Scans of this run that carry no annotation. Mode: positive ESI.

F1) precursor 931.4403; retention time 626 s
mass/charge,intensity
158.928,5
158.967,52
200.948,6
216.922,12
222.961,4
226.954,100
227.953,5
252.992,4
294.926,9
294.951,10
350.209,4
352.899,5
362.939,8
368.096,4
430.893,5
591.448,7
591.495,11
592.470,4
806.492,5

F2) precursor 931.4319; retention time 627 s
mass/charge,intensity
158.967,29
200.953,6
216.913,5
226.892,7
226.949,100
227.955,11
228.955,10
241.154,6
270.972,8
294.930,15
298.016,5
300.975,6
302.999,6
353.904,7
362.930,9
430.913,11
591.484,5
614.790,6
653.481,6

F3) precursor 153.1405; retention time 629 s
mass/charge,intensity
96.086,14
98.078,4
109.078,4
153.140,100

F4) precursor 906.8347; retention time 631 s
mass/charge,intensity
158.966,10
200.952,3
216.922,5
226.952,100
227.957,5
294.941,10
295.940,4
362.870,5
362.920,37
420.878,3
430.914,22
437.855,3
498.901,10
566.866,4
634.881,3
836.658,12
837.661,14
838.652,4

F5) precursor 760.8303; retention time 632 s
mass/charge,intensity
135.007,9
158.971,17
176.072,7
200.950,7
211.041,5
216.919,47
218.920,27
226.904,7
226.952,100
227.954,8
294.936,6
336.917,5
352.858,11
352.896,14
420.883,11
421.232,4
422.871,7
427.317,5
490.930,4
496.324,4
504.295,5

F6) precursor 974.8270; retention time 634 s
mass/charge,intensity
158.967,16
174.917,4
204.050,4
216.847,4
216.928,5
226.903,6
226.951,100
227.958,9
270.974,5
294.938,28
343.228,4
353.252,7
362.922,35
364.926,6
430.858,7
430.919,44
431.902,6
435.050,4
498.898,14
499.845,5
566.893,10
634.872,7
836.524,4
836.584,5
836.670,19
837.674,9
838.677,6
973.197,4

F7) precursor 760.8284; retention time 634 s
mass/charge,intensity
135.010,6
158.964,22
200.001,5
200.945,16
216.867,5
216.923,50
217.921,8
218.890,7
218.921,29
226.955,100
227.938,5
227.957,7
270.987,12
294.939,12
352.900,22
353.927,4
354.885,8
391.202,6
420.874,5
430.898,8
691.589,7
693.593,4
758.542,6

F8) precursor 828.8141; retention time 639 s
mass/charge,intensity
120.972,5
143.922,5
158.964,16
200.952,6
201.947,5
216.923,30
218.917,16
226.952,100
227.952,10
270.979,11
282.885,5
284.903,5
284.994,5
294.944,18
336.919,9
338.960,4
351.220,5
352.893,19
354.902,9
362.926,10
420.870,11
430.920,5
431.908,6
488.870,5
526.253,31
527.235,6
527.268,10
556.200,5

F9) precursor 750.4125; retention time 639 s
mass/charge,intensity
135.005,7
216.924,9
226.955,14
270.973,5
693.348,4
709.243,5
709.384,100
710.383,50
711.380,69
712.271,3
712.375,15

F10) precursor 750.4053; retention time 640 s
mass/charge,intensity
158.967,3
226.949,14
270.967,4
693.343,5
709.382,100
710.382,46
711.385,54
712.292,4
712.388,17
713.394,5
750.405,3

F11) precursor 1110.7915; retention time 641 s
mass/charge,intensity
158.961,7
175.044,8
200.956,8
226.896,9
226.951,100
227.950,6
243.942,8
270.969,8
294.944,25
336.927,7
362.876,8
362.932,52
368.892,5
382.039,6
420.874,6
430.908,69
431.909,6
468.980,6
472.905,12
498.891,12
566.890,29
634.874,25
651.780,6
702.862,17
770.856,6
836.658,9
839.879,6
906.833,7

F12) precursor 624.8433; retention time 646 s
mass/charge,intensity
148.937,5
158.964,25
200.953,13
208.969,4
216.924,25
218.919,9
226.946,35
239.237,4
250.962,4
269.947,7
287.954,4
289.954,5
290.925,5
311.306,4
340.368,4
343.255,13
345.268,5
354.963,4
393.960,7
395.966,4
457.985,4
475.982,5
491.245,4
540.009,18
558.012,12
621.845,4
622.032,100
623.037,21

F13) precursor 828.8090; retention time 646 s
mass/charge,intensity
135.005,5
158.964,25
200.956,15
216.924,39
218.924,9
226.952,100
227.950,5
228.955,7
243.912,5
270.963,8
294.944,14
310.898,6
336.923,8
352.902,23
354.888,7
362.924,14
411.103,5
420.052,5
420.883,32
422.872,5
430.899,8
430.921,9
488.885,7
526.254,32
527.224,6
527.261,17
556.868,7
826.509,5

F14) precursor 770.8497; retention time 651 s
mass/charge,intensity
158.966,28
200.951,3
226.900,6
226.951,100
227.957,4
294.934,9
362.923,15
430.906,7
705.581,18
706.587,5

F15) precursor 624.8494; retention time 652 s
mass/charge,intensity
135.004,7
158.963,11
176.061,4
200.955,18
216.924,30
217.014,3
218.922,7
226.949,36
270.978,4
285.959,4
286.031,4
290.925,8
294.939,4
298.024,4
304.974,4
340.357,6
343.264,14
345.280,9
352.900,4
393.963,8
414.977,4
476.003,6
477.980,5
539.990,18
557.997,5
622.029,100
623.028,22

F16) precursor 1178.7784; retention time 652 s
mass/charge,intensity
134.999,5
135.996,6
226.953,100
235.091,6
294.909,7
294.941,14
298.032,6
311.021,6
338.959,6
362.874,17
362.927,69
430.800,9
430.918,60
498.878,16
566.891,27
571.159,6
630.246,8
634.794,6
634.875,10
694.801,6
702.832,14
774.952,5
838.830,6

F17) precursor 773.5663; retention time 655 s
mass/charge,intensity
107.971,3
158.967,13
200.955,4
226.951,100
227.950,5
294.930,7
309.296,4
362.932,12
423.327,3
430.844,3
430.888,7
619.513,3
705.186,3
705.586,87
706.485,6
706.582,49
707.583,15

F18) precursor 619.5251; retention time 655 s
mass/charge,intensity
134.997,15
252.937,14
268.294,15
280.995,16
289.944,14
323.154,14
332.942,17
415.980,25
475.953,14
475.991,19
477.992,45
539.940,17
539.994,71
557.988,25
558.030,24
617.549,17
619.531,100

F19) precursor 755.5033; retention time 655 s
mass/charge,intensity
158.959,16
200.951,9
218.925,6
226.925,9
494.260,5
572.768,6
619.155,5
619.296,8
619.387,7
619.522,100
620.346,6
620.412,8
620.538,65
621.531,12
686.518,6
686.585,28
687.596,21
688.595,9
710.325,6
711.338,16

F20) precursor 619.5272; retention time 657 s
mass/charge,intensity
210.058,20
213.020,32
216.920,21
256.980,21
276.950,34
287.947,28
351.936,30
393.961,30
415.966,33
416.953,26
455.967,40
475.983,38
477.982,48
496.001,25
539.917,26
539.984,100
557.988,25
558.033,24
619.527,86

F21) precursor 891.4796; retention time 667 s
mass/charge,intensity
158.966,30
226.954,100
227.956,4
243.939,5
294.939,14
362.919,3
474.928,3
825.561,3

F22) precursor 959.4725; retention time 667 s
mass/charge,intensity
158.936,3
158.968,24
226.954,100
227.962,4
270.982,6
282.974,3
294.940,11
343.207,4
362.931,3
430.918,7
615.940,3
619.529,7
620.541,4
825.527,4

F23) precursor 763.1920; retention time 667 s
mass/charge,intensity
167.056,47
168.062,16
200.954,12
216.925,42
225.051,10
226.953,100
227.027,14
239.095,12
240.100,17
241.094,14
283.019,10
287.007,10
299.057,41
300.064,21
301.034,25
301.055,24
302.058,11
355.079,12
357.071,22
359.031,14
360.024,16
361.026,18
362.919,9
417.046,12
420.883,10
421.247,9
431.091,17
494.284,16

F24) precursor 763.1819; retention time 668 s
mass/charge,intensity
158.968,12
167.055,15
169.053,8
216.917,17
225.042,15
226.953,58
239.098,13
269.989,7
270.984,8
299.024,17
299.055,36
300.062,28
301.022,10
301.058,10
355.074,8
357.059,10
359.034,11
360.017,6
361.028,12
362.027,8
362.941,6
363.017,6
415.041,6
416.031,8
431.088,8
434.058,6
494.273,10
763.173,100

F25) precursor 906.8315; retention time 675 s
mass/charge,intensity
135.010,4
158.967,10
226.953,100
227.952,4
294.941,16
298.018,5
362.925,46
363.914,4
430.916,33
498.900,7
566.879,6

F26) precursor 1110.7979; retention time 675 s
mass/charge,intensity
158.947,8
158.970,10
216.920,5
226.950,84
227.951,9
270.961,9
294.935,18
353.908,6
362.847,6
362.923,44
363.942,7
364.936,12
430.840,13
430.916,100
432.925,7
463.203,6
498.902,49
566.714,6
566.891,32
634.840,12
634.878,20
635.904,6
641.315,6
702.761,7
702.848,7
702.884,8
770.829,9
838.857,8

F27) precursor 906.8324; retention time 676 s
mass/charge,intensity
158.968,13
226.903,8
226.953,100
294.939,14
298.025,3
362.924,32
430.912,25
498.903,8
566.897,8

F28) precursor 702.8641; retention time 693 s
mass/charge,intensity
158.966,25
226.952,100
227.956,6
294.935,8
362.927,13

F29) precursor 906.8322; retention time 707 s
mass/charge,intensity
158.967,14
226.953,100
227.959,4
294.937,12
362.925,34
363.927,4
430.918,33
498.901,9

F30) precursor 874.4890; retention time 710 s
mass/charge,intensity
142.933,4
158.966,15
161.025,4
216.927,4
226.899,6
226.953,100
265.968,4
270.983,9
294.932,6
327.225,6
336.925,4
362.915,17
404.911,5
430.917,8
476.067,4
498.878,5
498.901,6
519.916,4
526.258,5
527.252,8
531.180,4
806.412,7
806.501,22
807.462,4
807.505,12
808.469,6

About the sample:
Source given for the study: animalia
Instrument: maXis
Preparation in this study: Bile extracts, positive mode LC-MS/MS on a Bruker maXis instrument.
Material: bile
Method: positive mode LC-MS/MS, maXis
Study: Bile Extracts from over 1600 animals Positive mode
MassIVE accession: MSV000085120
